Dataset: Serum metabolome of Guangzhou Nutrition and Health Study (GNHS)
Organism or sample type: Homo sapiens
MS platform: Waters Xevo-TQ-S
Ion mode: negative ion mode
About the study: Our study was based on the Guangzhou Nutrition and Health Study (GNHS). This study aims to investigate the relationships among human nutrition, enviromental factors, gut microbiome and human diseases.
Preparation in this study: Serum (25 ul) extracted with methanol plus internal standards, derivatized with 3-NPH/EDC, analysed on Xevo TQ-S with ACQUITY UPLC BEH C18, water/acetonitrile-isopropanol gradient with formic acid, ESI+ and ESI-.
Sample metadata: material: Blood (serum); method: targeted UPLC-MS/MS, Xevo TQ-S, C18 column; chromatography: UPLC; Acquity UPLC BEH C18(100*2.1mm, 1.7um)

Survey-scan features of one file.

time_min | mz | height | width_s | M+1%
7.27 | 443.100 | 8.8e3 | 2 | -
7.27 | 596.100 | 2.1e4 | 4 | -
7.57 | 600.100 | 1.5e6 | 3 | -
7.58 | 596.100 | 6.3e6 | 3 | -
7.68 | 600.100 | 8.8e3 | 2 | -
7.86 | 596.100 | 1.2e4 | 1 | -
7.88 | 614.100 | 5.4e3 | 1 | -
7.95 | 596.100 | 4.2e3 | 2 | -
8.07 | 596.100 | 9.3e2 | 2 | -
